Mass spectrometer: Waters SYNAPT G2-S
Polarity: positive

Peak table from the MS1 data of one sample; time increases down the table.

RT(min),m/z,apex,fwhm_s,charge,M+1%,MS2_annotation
2.51,322.130,2.9e3,49,-,-,
2.51,425.177,2.6e3,24,-,-,
2.51,137.096,2.2e3,29,-,-,
2.59,121.028,3.5e4,25,-,-,
2.59,269.135,9.4e3,17,-,-,
2.59,316.211,6.5e3,17,-,-,
2.59,304.118,3.2e3,42,-,-,
2.59,180.138,3.0e3,24,-,-,
2.59,165.091,2.9e3,25,-,-,
2.59,190.086,2.9e3,25,-,-,
2.59,335.156,2.3e3,24,-,-,
2.65,302.195,5.5e4,17,-,-,
2.65,225.109,4.2e4,17,-,-,
2.65,381.116,3.4e4,20,-,-,
2.65,239.089,1.5e4,17,-,-,
2.65,146.060,1.4e4,17,-,-,
2.65,205.085,7.1e3,21,-,-,
2.65,317.120,5.5e3,28,-,-,
2.65,247.093,3.1e3,17,-,-,
2.65,149.096,2.9e3,49,-,-,
2.65,263.090,2.8e3,50,-,-,
2.65,279.084,2.8e3,42,-,-,
2.73,211.144,5.6e4,20,-,-,
2.73,130.050,1.8e4,17,-,-,
2.73,260.185,5.6e3,17,-,-,
2.73,355.099,4.4e3,17,-,-,
2.73,231.101,3.5e3,17,-,-,
2.73,277.142,2.9e3,17,-,-,
2.73,251.126,2.6e3,21,-,-,
2.73,346.131,2.3e3,21,-,-,
2.79,328.211,2.2e4,17,1,17,
2.79,266.101,8.2e3,25,-,-,
2.79,383.129,6.1e3,37,-,-,
2.79,223.094,5.0e3,17,-,-,
2.87,374.083,8.7e4,15,1,15,
2.87,130.065,6.6e4,15,-,-,
2.87,232.985,3.1e4,12,-,-,
2.87,176.070,2.9e4,15,-,-,C10H10NO2+
2.87,199.021,1.8e4,15,-,-,
2.87,163.006,2.8e3,15,-,-,
2.87,207.101,2.7e3,94,-,-,
2.93,230.079,1.8e4,41,-,-,
2.93,330.227,6.2e3,17,1,17,
2.93,206.079,4.6e3,25,-,-,
2.93,197.080,4.5e3,28,-,-,
2.93,239.126,4.3e3,15,-,-,
2.93,290.101,3.3e3,28,-,-,
2.93,249.111,2.7e3,74,-,-,
2.93,395.131,2.4e3,17,-,-,
2.99,121.029,5.7e3,20,-,-,
2.99,307.115,2.6e3,28,-,-,
2.99,297.130,2.4e3,15,-,-,
2.99,201.124,2.2e3,28,-,-,
3.07,279.131,6.8e5,17,-,-,
3.07,257.149,5.4e5,17,-,-,C12H21N2O4+
3.07,130.050,5.0e4,17,-,-,
3.07,344.206,4.6e4,17,1,18,
3.07,147.077,2.1e4,17,-,-,
3.07,129.066,2.0e4,17,-,-,
3.07,262.105,1.3e4,28,-,-,
3.07,407.093,1.1e4,13,-,-,
3.07,111.080,1.1e4,20,-,-,
3.07,281.137,7.8e3,25,-,-,
3.07,137.060,5.8e3,17,-,-,
3.07,209.080,4.7e3,17,-,-,
3.07,288.084,3.9e3,25,-,-,
3.07,427.193,2.9e3,20,-,-,
3.07,194.117,2.8e3,17,-,-,
3.07,359.129,2.7e3,17,-,-,
3.07,219.101,2.6e3,28,-,-,
3.12,239.089,2.6e4,20,-,-,
3.12,399.124,1.0e4,17,1,13,
3.12,271.078,8.1e3,12,-,-,
3.12,223.094,5.0e3,21,-,-,
3.20,361.146,7.7e3,17,-,-,
3.20,302.142,2.3e3,17,-,-,
3.26,345.151,8.3e4,28,-,-,
3.26,191.070,1.1e4,28,-,-,C11H11O3+
3.26,367.133,6.9e3,20,-,-,
3.26,323.157,2.8e3,16,-,-,
3.26,463.155,2.2e3,28,-,-,
3.34,291.131,9.1e3,12,-,-,
3.34,340.176,7.1e3,25,-,-,
3.34,269.149,5.2e3,15,-,-,
3.34,393.114,5.0e3,28,-,-,
3.40,188.070,6.4e3,20,-,-,
3.40,346.221,6.2e3,20,-,-,
3.40,387.160,5.9e3,16,-,-,
3.40,130.065,4.9e3,16,-,-,
3.40,118.065,3.8e3,16,-,-,
3.40,427.156,3.4e3,16,-,-,
3.40,120.081,3.1e3,20,-,-,
3.40,273.166,2.9e3,20,-,-,
3.40,146.060,2.8e3,25,-,-,
3.40,260.090,2.8e3,20,-,-,
3.46,272.185,3.4e4,20,-,-,
3.46,330.227,2.0e4,15,-,-,
3.46,473.197,5.8e3,15,-,-,
3.46,213.112,3.6e3,45,-,-,
3.46,287.146,3.2e3,32,-,-,
3.46,229.141,2.7e3,28,-,-,
3.54,385.145,1.5e4,16,1,15,
3.54,477.171,7.5e3,12,-,-,
3.54,165.091,6.7e3,12,-,-,
3.54,284.185,6.0e3,16,-,-,
3.54,407.126,2.8e3,25,-,-,
3.54,209.115,2.8e3,20,-,-,
3.59,221.078,9.0e3,20,-,-,
3.59,181.086,8.2e3,16,-,-,
3.59,135.044,7.8e3,21,-,-,
3.59,135.080,4.8e3,16,-,-,
3.59,429.183,3.2e3,28,-,-,
3.59,151.038,2.8e3,28,-,-,
3.59,469.175,2.4e3,33,-,-,
3.59,163.076,2.2e3,16,-,-,
3.67,462.231,1.1e4,28,1,26,
3.67,407.093,6.7e3,21,-,-,
3.67,415.097,6.0e3,12,-,-,
3.67,225.110,4.7e3,16,-,-,
3.67,209.079,4.3e3,16,-,-,
3.67,171.080,4.0e3,16,-,-,
3.67,375.106,2.8e3,16,-,-,
3.73,170.060,1.5e5,12,-,-,
3.73,332.242,1.7e4,28,-,-,
3.73,115.054,6.2e3,16,-,-,
3.73,233.013,3.2e3,28,-,-,
3.73,391.097,2.4e3,20,-,-,
3.73,130.050,2.2e3,20,-,-,
3.81,349.088,3.5e4,23,-,-,
3.81,151.075,8.2e3,15,-,-,C9H11O2+
3.81,199.021,7.2e3,15,-,-,
3.81,304.157,4.5e3,28,-,-,
3.81,371.070,3.9e3,28,-,-,
3.87,483.145,1.9e4,20,-,-,
3.87,302.195,1.1e4,15,1,18,
3.87,267.121,1.1e4,16,-,-,
3.87,130.065,9.7e3,25,-,-,
3.87,359.130,8.0e3,16,-,-,
3.87,207.101,3.5e3,28,-,-,
3.87,249.111,3.0e3,25,-,-,
3.92,274.200,3.1e3,23,-,-,
3.92,477.134,2.7e3,36,-,-,
4.00,131.049,7.8e4,16,-,-,
4.00,103.054,4.6e4,16,-,-,
4.00,233.117,5.9e3,16,-,-,
4.00,118.065,5.5e3,16,-,-,
4.00,425.142,4.4e3,16,-,-,
4.00,481.129,3.0e3,20,-,-,
4.00,407.131,2.8e3,16,1,24,
4.00,137.060,2.6e3,16,-,-,
4.06,415.098,8.4e3,13,-,-,
4.06,185.115,5.4e3,13,-,-,
4.06,171.080,3.9e3,16,-,-,
4.06,361.138,2.3e3,25,-,-,
4.28,233.076,5.8e3,20,-,-,
4.28,281.099,3.5e3,16,-,-,
4.28,265.104,3.5e3,28,-,-,
4.28,358.221,2.9e3,16,-,-,
4.28,257.135,2.4e3,15,-,-,
4.33,239.138,1.9e4,23,-,-,C12H19N2O3+
4.33,333.129,2.2e3,20,-,-,
4.39,287.200,5.0e3,23,-,-,
4.47,130.065,1.1e5,13,1,10,C9H8N+
4.47,176.070,2.8e4,13,-,-,
4.47,167.107,3.4e3,16,-,-,
4.47,479.186,2.8e3,28,-,-,
4.47,409.145,2.6e3,20,-,-,
4.53,293.146,4.2e5,16,1,12,
4.53,271.165,2.3e5,16,1,14,
4.53,130.050,4.5e4,16,-,-,
4.53,129.066,2.4e4,16,-,-,
4.53,147.077,2.3e4,16,1,9,
4.53,519.217,1.7e4,13,-,-,
4.53,125.096,1.6e4,16,-,-,
4.53,303.195,1.1e4,13,-,-,
4.53,285.184,8.3e3,20,-,-,
4.53,253.154,7.2e3,21,-,-,
4.53,328.211,6.7e3,20,1,19,
4.53,276.120,4.6e3,12,-,-,
4.53,455.181,3.1e3,23,-,-,
4.61,369.151,6.1e4,12,1,16,
4.61,429.171,5.4e4,16,-,-,
4.61,253.141,3.4e3,35,-,-,
4.61,391.132,3.2e3,28,-,-,
4.61,385.124,3.2e3,28,-,-,
4.61,135.117,2.7e3,16,-,-,
4.61,451.153,2.7e3,31,-,-,
4.61,140.068,2.5e3,156,-,-,
4.61,107.086,2.5e3,16,-,-,
4.61,265.142,2.2e3,28,-,-,
4.67,269.135,4.7e3,28,-,-,
4.74,271.205,2.7e3,20,-,-,
4.80,285.184,3.6e4,16,-,-,C19H25O2+
4.80,239.179,8.1e3,41,-,-,
4.80,303.195,5.0e3,16,-,-,
4.80,354.226,2.4e3,20,-,-,
4.80,333.130,2.2e3,12,-,-,
4.86,369.151,2.0e4,12,-,-,
4.86,286.201,6.2e3,28,1,22,
4.86,330.226,3.7e3,15,-,-,
